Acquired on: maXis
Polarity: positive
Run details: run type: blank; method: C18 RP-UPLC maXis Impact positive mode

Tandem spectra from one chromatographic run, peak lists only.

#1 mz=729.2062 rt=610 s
mz,intensity
79.0662,14
81.0323,26
87.0455,48
99.0811,35
108.0865,84
115.0760,60
117.0909,99
137.1072,33
157.1225,64
166.1270,48
173.1175,9
175.1326,100
186.1241,30
195.1486,18
206.1360,10
215.1451,12
224.1684,12
233.1737,42
244.1664,9
291.2135,12
313.1965,15
331.2149,10
371.2382,13
389.2562,23
429.2880,12
445.2781,10
447.2928,43
487.3238,14
505.3301,16
506.3311,12
563.3781,29
621.4196,31
622.4291,9
679.4602,24
725.8315,14
726.1628,12

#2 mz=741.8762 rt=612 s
mz,intensity
115.0761,27
117.0915,66
157.1223,25
175.1335,59
186.1258,33
233.1753,31
313.1975,36
351.7268,22
380.2449,54
380.7513,38
389.2538,49
409.2662,92
409.7712,44
438.2908,100
438.7923,65
439.2898,23
447.2903,62
467.3116,71
467.8143,54
468.3170,29
496.3313,69
496.8305,56
497.3366,29
505.3330,48
525.3483,52
525.8537,41
526.3552,27
554.3745,47
554.8761,39
555.3703,23
563.3726,37
583.3932,31
621.4197,54
679.4631,45
680.4637,28
737.5032,52

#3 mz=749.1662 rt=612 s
mz,intensity
87.0434,1
99.0794,1
108.0857,2
115.0754,3
117.0920,3
157.1215,2
159.1396,1
174.0717,1
175.1335,2
186.1244,2
203.0981,1
233.1703,2
247.0471,2
262.1331,1
307.1036,2
337.0988,1
389.2588,1
447.2921,2
505.3307,2
563.3737,1
621.4225,3
677.4666,1
679.4576,3
713.4055,2
737.5024,3
744.8428,3
745.1046,2
745.1791,20
745.4323,3
745.5140,100
745.7139,1
745.8481,67
746.0264,1
746.1810,27
746.5217,9
746.8531,3

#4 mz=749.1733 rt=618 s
mz,intensity
99.0804,3
108.0861,3
115.0755,3
117.0919,7
137.1063,3
157.1056,2
157.1214,3
166.1280,2
175.1319,3
232.1003,2
233.1101,2
233.1775,3
365.1303,2
447.2959,3
505.3330,3
563.3815,2
621.4204,3
622.4178,2
679.4609,3
737.5036,5
738.4997,3
744.8420,4
745.0890,4
745.1841,12
745.3113,3
745.5144,100
745.8494,77
746.1837,29
746.5231,14
746.8514,3

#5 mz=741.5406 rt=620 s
mz,intensity
117.0918,69
157.1053,19
157.1223,27
175.1335,62
186.1229,38
215.1475,20
233.1792,22
313.1964,34
322.2033,18
351.2270,29
371.2419,22
380.2464,39
380.7492,27
389.2541,50
400.2644,22
409.2673,44
409.7671,46
438.2887,100
438.7912,35
447.2909,50
467.3100,56
467.8110,56
496.3293,57
496.8294,33
505.3336,28
525.3510,47
525.8547,29
526.3561,19
554.3750,41
554.8749,32
563.3788,27
583.3915,34
583.8952,25
621.4201,39
679.4592,27
737.4975,35

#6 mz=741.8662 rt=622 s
mz,intensity
87.0448,25
99.0814,35
117.0918,83
157.1223,63
175.1330,70
186.1242,39
232.1137,28
233.1747,39
313.2013,33
331.2117,30
337.1051,29
351.2237,25
380.2469,69
380.7511,46
389.2506,79
409.2672,98
409.7672,75
438.2900,100
438.7901,68
447.2916,48
467.3103,84
467.8136,48
468.3035,34
496.3282,89
496.8318,59
505.3348,51
525.3543,67
525.8560,34
554.3737,47
554.8768,35
563.3749,35
583.3889,39
621.4163,39
679.4551,59
737.4989,67
738.5052,36

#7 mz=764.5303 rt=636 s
mz,intensity
87.0470,5
115.0761,4
117.0921,11
174.0737,4
175.1319,8
186.1255,5
203.0910,4
215.1434,3
233.1708,4
261.1319,3
273.1873,4
331.2072,5
380.2460,5
389.2586,6
409.2656,6
429.2875,4
438.2919,8
438.7844,3
447.2973,6
467.3107,11
467.8082,5
496.3261,8
496.8337,4
505.3301,5
525.3510,5
525.8514,5
554.3670,5
563.3740,9
583.3927,5
621.4188,5
622.4219,5
679.4551,9
680.4695,4
737.5023,6
738.5016,6
764.5281,100

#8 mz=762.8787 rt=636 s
mz,intensity
87.0450,43
115.0763,62
117.0920,100
155.0795,85
157.1209,34
174.0714,52
175.1358,48
186.1236,79
215.1441,42
232.1148,74
233.1773,46
261.1405,44
331.2103,36
371.2387,40
380.2455,33
380.7447,34
389.2484,70
409.2691,85
438.2876,58
438.7905,78
447.2964,64
467.3079,69
467.8083,54
496.3350,96
505.3329,70
525.3482,72
525.8526,75
526.3546,33
554.3738,49
563.3683,62
583.3992,33
621.4124,55
641.4386,35
679.4594,48
680.4661,33
737.5098,87

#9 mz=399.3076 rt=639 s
mz,intensity
115.9646,14
116.9725,5
133.9732,6
151.9811,4
163.0760,6
399.3086,100

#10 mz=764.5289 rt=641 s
mz,intensity
99.0829,4
117.0918,12
157.1026,5
157.1230,5
174.0730,4
175.1311,8
186.1243,5
203.0936,4
232.1147,4
244.1654,5
351.2242,5
371.2366,5
380.2451,5
389.2512,4
409.2689,8
409.7684,4
438.2920,7
438.7878,11
447.2934,11
467.3097,8
467.8092,6
496.3335,8
496.8357,7
505.3349,7
525.3549,8
525.8499,4
526.3587,5
554.3666,7
563.3730,5
583.3922,4
621.4213,12
622.4071,5
655.3556,4
679.4634,6
737.4997,6
764.5281,100

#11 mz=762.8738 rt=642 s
mz,intensity
99.0799,46
115.0753,46
117.0910,67
157.1219,54
175.1319,72
186.1251,83
203.0910,51
232.1140,72
233.1749,62
244.1660,40
261.1362,50
313.2010,47
351.2312,36
380.2464,33
389.2494,49
409.2668,74
438.2907,74
438.7846,30
447.2896,77
467.3109,100
496.3269,68
496.8291,40
505.3368,37
525.3512,55
525.8558,34
554.3796,76
554.8691,38
563.3696,64
583.3936,47
583.8962,30
621.4172,49
641.9397,30
679.4619,75
680.4597,43
737.5073,58
738.4995,43

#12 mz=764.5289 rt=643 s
mz,intensity
108.0870,4
117.0913,8
157.1053,4
157.1208,5
174.0714,5
175.1311,9
186.1245,6
203.0940,3
232.1153,5
249.0624,6
261.1319,4
331.2101,4
371.2436,4
380.2437,6
389.2518,9
409.2651,14
409.7680,4
438.2866,15
438.7929,8
447.2926,6
467.3136,14
467.8165,4
496.3315,9
496.8342,6
505.3389,6
525.3504,11
525.8540,5
554.3742,10
563.3781,6
583.3903,4
612.4150,4
621.4145,6
679.4625,10
680.4572,4
737.5006,9
764.5267,100

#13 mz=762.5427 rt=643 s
mz,intensity
87.0448,25
115.0775,26
117.0933,43
157.1040,29
157.1210,44
174.0708,24
175.1325,38
186.1235,27
232.1134,36
233.1750,45
273.1893,30
351.2282,22
371.2407,22
380.2490,29
389.2524,45
409.2653,43
409.7698,24
410.2706,41
438.2896,52
447.2899,72
467.3122,100
467.8127,29
468.3247,22
496.3290,58
496.8349,44
497.3289,22
505.3366,23
525.3514,26
525.8603,28
554.3752,31
563.3824,26
583.3940,37
621.4163,53
679.4637,29
680.4677,22
737.5068,49

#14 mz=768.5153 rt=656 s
mz,intensity
117.0928,9
157.1219,4
175.0724,4
175.1330,4
193.7751,5
203.0928,6
232.1147,5
247.0473,4
249.0625,7
290.1546,4
305.0925,4
307.1006,5
309.1034,6
365.1448,6
367.1442,5
423.1917,5
564.3826,4
597.3181,7
621.4326,6
679.4739,6
737.5034,7
764.5333,23
764.8653,100
765.1364,8
765.1965,74
765.5305,27
765.8657,11

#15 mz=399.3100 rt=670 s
mz,intensity
105.0332,3
115.9631,10
117.9603,5
133.9749,8
135.9700,4
149.9868,4
247.9343,3
357.9952,3
397.2877,4
399.3077,100

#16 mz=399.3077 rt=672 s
mz,intensity
115.9643,12
116.9705,3
117.9609,9
131.9752,3
133.9741,7
149.9859,3
373.9671,3
393.9743,3
397.2933,4
399.3087,100

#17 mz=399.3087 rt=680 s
mz,intensity
115.9651,18
116.9709,13
117.9601,6
133.9733,7
135.9699,4
147.1176,5
149.0623,4
149.9811,5
163.0748,4
177.9772,3
247.9363,3
248.0643,5
271.1088,4
352.6751,11
353.1733,4
353.6824,3
397.2953,5
399.3078,100

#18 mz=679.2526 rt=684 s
mz,intensity
243.0984,2
337.1042,53
338.1056,8
365.1342,100
366.1393,27

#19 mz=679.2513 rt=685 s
mz,intensity
337.1043,47
338.1086,10
339.1129,2
365.1353,100
366.1414,21
367.1436,4

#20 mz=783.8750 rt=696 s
mz,intensity
81.0329,5
99.0817,10
117.0906,9
157.1032,11
174.0694,5
175.1317,7
215.1432,5
232.1130,8
351.2246,6
380.2405,11
380.7529,7
389.2592,11
409.2674,6
438.2915,9
447.2866,10
467.3015,10
496.3306,12
496.8329,7
505.3407,6
525.3558,9
525.8519,7
554.3730,6
563.3754,9
564.3779,5
583.8958,6
621.4203,9
679.4664,7
737.5111,6
738.5057,5
783.8746,100

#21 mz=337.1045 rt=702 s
mz,intensity
115.9633,3
133.9726,4
174.9933,5
335.1853,15
337.1041,100

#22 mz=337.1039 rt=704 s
mz,intensity
335.1801,15
337.1043,100

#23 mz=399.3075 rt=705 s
mz,intensity
115.9651,11
116.9708,6
117.9594,6
133.9739,5
135.9696,3
149.9881,3
247.9337,4
399.3089,100

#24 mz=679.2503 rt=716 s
mz,intensity
243.0970,2
337.1051,54
338.1079,18
365.1357,100
366.1006,2
366.1397,24
367.1358,2

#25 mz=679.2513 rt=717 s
mz,intensity
337.1047,49
338.1078,14
339.1089,2
365.1355,100
366.1375,14
367.1440,2

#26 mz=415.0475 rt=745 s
mz,intensity
105.0340,40
106.0395,2
148.9858,2
149.0598,100
150.0629,9
150.9843,15
151.9881,2
168.9963,6
177.0024,4
194.9718,2
195.0102,10
200.9844,3
210.9901,2
212.9837,14
213.0185,2
220.9869,3
230.9949,5
237.0055,2
239.0001,21
240.0034,4
257.0143,4
265.0142,5
266.0169,2
283.0266,31
284.0302,3
415.0464,2
